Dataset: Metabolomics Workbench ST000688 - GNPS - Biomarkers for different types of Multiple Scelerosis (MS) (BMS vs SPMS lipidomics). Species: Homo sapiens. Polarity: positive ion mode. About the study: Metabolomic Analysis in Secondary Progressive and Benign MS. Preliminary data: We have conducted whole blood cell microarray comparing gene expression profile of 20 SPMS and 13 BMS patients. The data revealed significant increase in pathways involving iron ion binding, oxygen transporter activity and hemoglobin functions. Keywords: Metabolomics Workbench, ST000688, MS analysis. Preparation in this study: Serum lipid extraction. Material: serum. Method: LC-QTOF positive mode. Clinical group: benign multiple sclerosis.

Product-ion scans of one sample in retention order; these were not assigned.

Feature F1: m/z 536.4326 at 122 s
{"Mz": [86.097, 104.108, 119.089, 184.073, 266.098, 281.049, 284.109, 299.053, 307.100, 364.173, 419.233, 420.241, 433.205, 435.165, 451.217, 465.373, 475.264, 476.245, 476.296, 477.232, 477.275, 483.389, 492.344, 492.363, 501.388, 507.253, 518.349, 519.400],
 "i": [6, 25, 7, 100, 13, 16, 12, 8, 6, 15, 14, 23, 8, 8, 15, 6, 7, 47, 58, 13, 38, 21, 6, 9, 44, 10, 10, 33]}

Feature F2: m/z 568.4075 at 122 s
{"Mz": [104.107, 184.072, 492.343, 510.354, 568.406],
 "i": [4, 15, 6, 100, 14]}

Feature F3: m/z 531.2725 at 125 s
{"Mz": [104.105, 117.070, 119.085, 133.065, 157.104, 235.148, 237.158, 243.102, 261.111, 263.128, 307.116, 331.128, 397.204, 411.180, 471.282, 472.286, 473.265, 492.336, 531.273],
 "i": [2, 1, 56, 12, 1, 3, 2, 2, 2, 3, 2, 2, 7, 5, 7, 23, 8, 1, 100]}

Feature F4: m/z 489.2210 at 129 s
{"Mz": [129.010, 147.020, 165.031, 175.016, 241.060, 254.983, 275.199, 321.029, 347.078, 377.091, 433.154, 471.419, 489.215],
 "i": [2, 17, 2, 5, 6, 2, 4, 39, 3, 100, 45, 5, 64]}

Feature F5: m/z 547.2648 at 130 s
{"Mz": [59.062, 86.096, 104.105, 146.981, 147.985, 341.303, 342.309, 364.288, 433.328, 487.281, 488.283, 493.404, 511.410, 529.423, 545.611, 547.269],
 "i": [3, 4, 2, 29, 3, 7, 29, 5, 8, 17, 100, 2, 3, 18, 3, 38]}

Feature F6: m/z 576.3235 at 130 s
{"Mz": [88.114, 119.086, 122.103, 133.065, 205.086, 235.150, 237.157, 243.103, 263.127, 279.234, 307.119, 324.281, 397.202, 411.178, 426.347, 433.151, 459.255, 516.352, 518.320, 531.273, 535.285, 540.440, 558.370, 558.459, 559.361, 574.472, 576.328],
 "i": [11, 23, 2, 4, 1, 1, 2, 1, 12, 3, 3, 2, 6, 4, 2, 1, 1, 10, 12, 46, 1, 5, 2, 6, 2, 2, 100]}

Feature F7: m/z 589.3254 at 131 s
{"Mz": [59.063, 119.087, 309.204, 311.223, 337.231, 339.251, 426.322, 529.318, 531.281, 543.436, 553.459, 571.415, 571.437, 589.326],
 "i": [16, 1, 1, 1, 2, 2, 1, 2, 1, 1, 1, 1, 2, 100]}

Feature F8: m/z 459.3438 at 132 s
{"Mz": [104.992, 277.201, 279.217, 297.229, 301.140, 301.211, 311.239, 315.171, 315.237, 333.245, 339.239, 339.271, 353.318, 357.252, 357.284, 375.255, 375.299, 399.301, 399.335, 417.181, 417.228, 417.306, 417.342, 459.344],
 "i": [1, 2, 39, 12, 5, 18, 2, 1, 3, 3, 6, 5, 2, 2, 5, 5, 2, 8, 8, 1, 2, 7, 7, 100]}

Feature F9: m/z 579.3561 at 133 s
{"Mz": [184.072, 281.145, 301.141, 301.211, 403.353, 405.372, 417.372, 419.357, 419.381, 420.760, 435.379, 519.213, 519.331, 519.360, 519.390, 525.461, 537.343, 543.473, 561.386, 561.485, 562.398, 579.354],
 "i": [3, 2, 66, 100, 2, 2, 3, 2, 3, 3, 4, 3, 3, 3, 2, 4, 2, 4, 5, 35, 2, 59]}

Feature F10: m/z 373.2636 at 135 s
{"Mz": [67.059, 71.087, 82.076, 120.091, 121.099, 150.133, 161.134, 176.148, 179.180, 245.224, 246.228, 263.233, 264.240, 284.268, 295.191, 313.206, 320.301, 338.279, 355.253, 356.109, 356.283, 362.955],
 "i": [3, 8, 10, 5, 5, 4, 6, 6, 13, 15, 59, 34, 100, 12, 40, 29, 3, 79, 6, 9, 42, 9]}

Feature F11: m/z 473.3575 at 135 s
{"Mz": [59.069, 119.087, 157.023, 295.195, 313.207, 353.154, 353.188, 353.236, 371.160, 371.246, 413.272, 413.311, 473.359],
 "i": [1, 1, 1, 17, 4, 5, 2, 5, 2, 3, 4, 1, 100]}

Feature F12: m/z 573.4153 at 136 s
{"Mz": [157.104, 171.095, 201.161, 217.049, 235.062, 256.963, 261.044, 265.216, 279.056, 289.145, 295.198, 313.233, 387.328, 423.332, 447.309, 453.182, 469.326, 471.194, 485.362, 513.208, 513.269, 513.320, 519.417, 537.429, 546.364, 555.352, 555.439, 573.414],
 "i": [1, 1, 1, 1, 1, 1, 1, 1, 1, 1, 6, 1, 1, 1, 1, 23, 1, 14, 1, 2, 2, 7, 1, 4, 1, 1, 10, 100]}

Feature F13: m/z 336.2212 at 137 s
{"Mz": [85.101, 149.025, 168.141, 295.195, 313.205, 319.302, 331.221, 336.223],
 "i": [2, 3, 2, 100, 57, 3, 4, 9]}

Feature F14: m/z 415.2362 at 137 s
{"Mz": [295.194, 313.205, 331.216, 355.213, 355.249, 373.227],
 "i": [100, 42, 5, 11, 6, 3]}

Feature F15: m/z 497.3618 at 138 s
{"Mz": [104.107, 125.000, 166.071, 184.073, 185.076, 283.172, 295.194, 314.275, 377.196, 385.152, 395.206, 395.250, 419.391, 437.212, 437.250, 437.391, 441.217, 443.388, 461.393, 479.333],
 "i": [8, 5, 2, 46, 14, 3, 8, 6, 100, 3, 33, 2, 2, 17, 7, 3, 13, 9, 3, 13]}

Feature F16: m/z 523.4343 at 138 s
{"Mz": [59.071, 104.108, 135.121, 184.072, 185.076, 301.207, 463.303, 469.402, 487.416, 505.348, 505.376, 505.427, 506.357, 521.689, 523.435],
 "i": [3, 8, 3, 100, 6, 2, 13, 7, 12, 9, 3, 33, 9, 3, 40]}

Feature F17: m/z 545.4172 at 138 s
{"Mz": [104.108, 105.112, 146.983, 184.066, 341.302, 463.188, 485.261, 485.294, 486.267, 487.278, 527.404, 545.414],
 "i": [1, 1, 1, 1, 1, 1, 1, 2, 9, 4, 3, 100]}

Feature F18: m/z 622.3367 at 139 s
{"Mz": [104.107, 162.946, 184.072, 222.969, 236.984, 296.056, 323.222, 399.328, 447.216, 447.227, 459.216, 459.248, 465.223, 477.230, 487.280, 503.248, 506.293, 546.356, 562.321, 562.379, 564.325, 622.339],
 "i": [4, 2, 2, 1, 1, 1, 2, 1, 2, 1, 3, 1, 2, 2, 1, 5, 9, 5, 14, 1, 4, 100]}

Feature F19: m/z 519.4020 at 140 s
{"Mz": [104.108, 105.111, 146.978, 159.065, 237.145, 238.146, 239.161, 251.203, 301.211, 303.227, 313.270, 314.280, 382.301, 442.324, 459.200, 459.246, 459.280, 460.252, 460.280, 465.373, 475.345, 475.360, 475.379, 483.380, 501.395, 501.437, 502.397, 519.401],
 "i": [2, 1, 2, 1, 1, 2, 14, 1, 1, 5, 3, 2, 1, 1, 11, 4, 1, 15, 3, 2, 1, 1, 2, 1, 4, 3, 2, 100]}

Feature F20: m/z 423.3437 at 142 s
{"Mz": [121.103, 149.024, 251.196, 321.209, 322.220, 363.224, 387.328, 387.350, 391.285, 405.364, 405.384, 423.342],
 "i": [1, 2, 3, 1, 5, 5, 3, 1, 1, 2, 2, 100]}

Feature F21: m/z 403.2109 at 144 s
{"Mz": [67.055, 79.054, 85.102, 109.099, 121.028, 132.100, 135.116, 149.022, 284.265, 305.245, 321.212, 343.201, 403.212],
 "i": [8, 1, 2, 4, 3, 3, 2, 28, 15, 2, 2, 5, 100]}

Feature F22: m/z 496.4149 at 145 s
{"Mz": [86.098, 89.062, 104.107, 125.000, 133.084, 177.111, 184.072, 283.175, 313.273, 478.326, 478.366, 479.392, 494.755, 496.419],
 "i": [3, 4, 19, 7, 10, 5, 100, 36, 3, 27, 2, 15, 5, 52]}

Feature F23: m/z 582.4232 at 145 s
{"Mz": [104.107, 184.072, 441.763, 506.360, 522.689, 524.371, 582.424],
 "i": [2, 12, 3, 7, 3, 100, 11]}

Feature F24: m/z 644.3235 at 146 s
{"Mz": [203.006, 244.947, 262.081, 300.985, 353.197, 360.055, 459.215, 461.331, 469.205, 481.203, 487.278, 503.249, 524.376, 526.380, 528.276, 541.223, 546.355, 559.239, 562.321, 584.307, 585.312, 644.322],
 "i": [5, 2, 10, 4, 1, 4, 3, 4, 2, 2, 8, 7, 5, 2, 3, 51, 13, 1, 16, 10, 4, 100]}

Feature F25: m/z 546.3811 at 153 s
{"Mz": [86.098, 104.108, 146.982, 341.305, 443.253, 487.280],
 "i": [2, 15, 7, 11, 2, 100]}

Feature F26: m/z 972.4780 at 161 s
{"Mz": [525.179, 581.241, 582.243, 637.304, 638.308, 654.330, 655.334, 972.480],
 "i": [2, 16, 2, 100, 23, 35, 6, 19]}

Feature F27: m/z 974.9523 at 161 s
{"Mz": [581.241, 637.304, 638.308, 654.331, 655.334, 659.286, 660.289, 966.443, 966.943, 974.957],
 "i": [13, 100, 18, 18, 3, 72, 12, 3, 2, 68]}

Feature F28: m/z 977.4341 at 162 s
{"Mz": [659.286, 659.786, 660.290, 977.436],
 "i": [100, 3, 21, 78]}

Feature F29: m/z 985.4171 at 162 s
{"Mz": [659.288, 660.288, 675.261, 676.265, 966.941, 985.425],
 "i": [100, 20, 68, 16, 3, 60]}

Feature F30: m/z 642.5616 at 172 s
{"Mz": [89.059, 133.085, 177.112, 179.143, 245.225, 263.235, 281.246, 299.257, 299.290, 317.268, 325.216, 326.306, 361.231, 362.235, 415.250, 501.295, 560.368, 561.491, 579.492, 582.343, 597.505, 625.486, 642.564],
 "i": [1, 4, 3, 1, 5, 10, 25, 13, 2, 18, 1, 2, 20, 21, 3, 1, 3, 2, 4, 1, 2, 21, 100]}

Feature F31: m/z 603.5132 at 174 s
{"Mz": [287.257, 305.266, 321.261, 322.245, 323.277, 325.269, 543.369, 585.478, 585.512, 601.549, 603.516],
 "i": [1, 2, 1, 1, 28, 1, 1, 1, 1, 1, 100]}

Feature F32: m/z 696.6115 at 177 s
{"Mz": [59.063, 100.112, 238.179, 281.245, 299.262, 309.275, 317.266, 339.250, 355.211, 356.221, 513.403, 581.241, 581.554, 619.490, 635.454, 636.234, 636.294, 636.313, 636.348, 636.393, 636.455, 637.301, 637.349, 638.383, 679.458, 694.357, 694.409, 696.611],
 "i": [5, 19, 1, 2, 2, 1, 4, 17, 1, 2, 1, 6, 2, 17, 3, 1, 2, 3, 1, 2, 30, 15, 1, 2, 2, 2, 1, 100]}

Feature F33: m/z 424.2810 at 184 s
{"Mz": [96.993, 133.083, 222.125, 237.148, 239.146, 252.136, 265.144, 266.151, 282.149, 310.142, 323.208, 323.225, 341.234, 357.276, 378.280, 407.328, 422.265, 424.282],
 "i": [4, 2, 6, 45, 1, 3, 5, 21, 1, 2, 1, 5, 1, 1, 3, 2, 12, 100]}

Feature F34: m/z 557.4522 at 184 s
{"Mz": [83.088, 88.117, 216.079, 217.087, 247.092, 253.204, 265.215, 337.249, 358.070, 369.312, 373.103, 374.097, 387.370, 482.373, 521.439, 539.439, 539.460, 557.455],
 "i": [2, 4, 3, 7, 2, 1, 4, 1, 2, 2, 4, 1, 1, 11, 5, 3, 4, 100]}

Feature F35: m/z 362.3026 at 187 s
{"Mz": [57.073, 71.088, 85.103, 95.085, 97.102, 109.102, 235.241, 253.251, 271.263, 327.288, 345.299, 362.303],
 "i": [4, 3, 3, 3, 2, 3, 3, 23, 7, 100, 39, 30]}

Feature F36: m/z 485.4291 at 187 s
{"Mz": [83.089, 100.112, 323.232, 324.228, 341.239, 342.242, 365.255, 384.247, 402.258, 425.312, 425.326, 485.430],
 "i": [7, 99, 18, 46, 8, 15, 4, 9, 5, 2, 5, 100]}

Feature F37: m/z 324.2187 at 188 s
{"Mz": [149.022, 205.082, 205.089, 279.154, 279.170, 306.216, 307.167, 307.203],
 "i": [100, 32, 8, 53, 15, 21, 26, 16]}

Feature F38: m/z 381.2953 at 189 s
{"Mz": [71.086, 95.087, 131.087, 149.127, 155.108, 175.147, 181.154, 252.048, 260.955, 260.969, 323.226, 341.245, 345.313, 349.275, 349.309, 363.322, 381.296],
 "i": [1, 4, 2, 1, 2, 2, 2, 1, 1, 1, 14, 3, 2, 4, 7, 14, 100]}

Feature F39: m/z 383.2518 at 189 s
{"Mz": [301.139, 322.188, 323.225, 341.236, 359.247, 365.313, 383.252],
 "i": [10, 2, 100, 41, 7, 3, 36]}

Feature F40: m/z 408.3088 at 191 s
{"Mz": [81.019, 94.026, 122.054, 149.022, 150.090, 164.104, 178.120, 192.135, 195.124, 206.150, 220.166, 221.174, 234.182, 236.162, 248.161, 248.191, 249.170, 249.206, 250.177, 264.193, 266.172, 278.209, 294.204, 307.245, 362.301, 391.338, 406.293, 408.308],
 "i": [16, 10, 5, 11, 6, 14, 19, 9, 9, 9, 13, 77, 6, 6, 6, 5, 5, 27, 100, 6, 38, 27, 10, 9, 39, 18, 8, 94]}

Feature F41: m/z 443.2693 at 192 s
{"Mz": [309.210, 323.225, 327.221, 341.236, 359.245, 383.247, 383.282, 401.258, 443.266],
 "i": [31, 100, 12, 42, 3, 15, 6, 3, 32]}

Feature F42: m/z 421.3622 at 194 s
{"Mz": [169.026, 291.191, 321.138, 326.037, 338.209, 339.208, 380.239, 389.311, 404.322, 421.364],
 "i": [3, 1, 2, 1, 1, 3, 2, 1, 1, 100]}

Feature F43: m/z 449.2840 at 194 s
{"Mz": [59.065, 104.992, 307.257, 315.228, 343.018, 367.281, 389.259, 407.261, 413.345, 431.349, 449.285],
 "i": [3, 8, 3, 9, 3, 100, 43, 3, 11, 8, 39]}

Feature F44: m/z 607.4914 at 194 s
{"Mz": [59.061, 165.091, 184.073, 263.124, 301.141, 317.114, 323.225, 329.243, 341.232, 341.246, 431.385, 431.395, 477.319, 477.339, 547.247, 547.264, 547.324, 547.367, 565.380, 607.490],
 "i": [5, 12, 2, 2, 76, 2, 33, 49, 4, 3, 3, 20, 3, 5, 26, 3, 2, 2, 3, 100]}

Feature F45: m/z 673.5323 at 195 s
{"Mz": [329.243, 367.282, 389.262, 613.403, 613.502, 631.506, 631.522, 673.533],
 "i": [100, 18, 6, 4, 7, 5, 2, 61]}

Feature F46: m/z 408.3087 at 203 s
{"Mz": [81.019, 94.027, 136.073, 149.023, 150.087, 164.105, 165.111, 178.117, 179.126, 192.136, 195.122, 206.150, 220.168, 221.173, 222.182, 236.162, 248.161, 249.169, 250.177, 266.172, 294.163, 334.309, 362.302, 391.342, 408.309],
 "i": [15, 7, 4, 6, 6, 6, 4, 7, 2, 6, 12, 13, 13, 94, 7, 7, 4, 9, 100, 28, 6, 3, 35, 7, 54]}

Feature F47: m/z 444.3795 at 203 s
{"Mz": [59.062, 88.116, 185.124, 310.212, 323.224, 324.227, 328.229, 444.378],
 "i": [99, 6, 2, 3, 7, 10, 4, 100]}

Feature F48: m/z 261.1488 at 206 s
{"Mz": [98.975, 99.979, 114.085, 140.001, 140.962, 140.987, 141.005, 158.996, 159.032, 160.040, 161.098, 201.062],
 "i": [100, 28, 11, 29, 9, 3, 21, 13, 18, 19, 13, 11]}

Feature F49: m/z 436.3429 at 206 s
{"Mz": [105.070, 113.135, 149.022, 167.034, 261.147, 279.160, 376.269, 376.863, 391.286, 418.370, 418.378, 419.376, 436.348],
 "i": [3, 4, 74, 15, 5, 10, 12, 5, 42, 4, 6, 3, 100]}

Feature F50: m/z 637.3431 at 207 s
{"Mz": [165.031, 241.063, 297.126, 337.024, 353.187, 393.084, 469.160, 525.216, 581.245, 581.277, 637.340],
 "i": [3, 2, 2, 1, 11, 1, 1, 5, 6, 13, 100]}

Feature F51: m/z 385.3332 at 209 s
{"Mz": [57.070, 57.074, 59.066, 83.049, 88.110, 99.119, 109.100, 129.056, 156.960, 324.321, 368.271, 368.360, 385.331],
 "i": [2, 1, 1, 1, 2, 1, 3, 1, 1, 7, 2, 8, 100]}
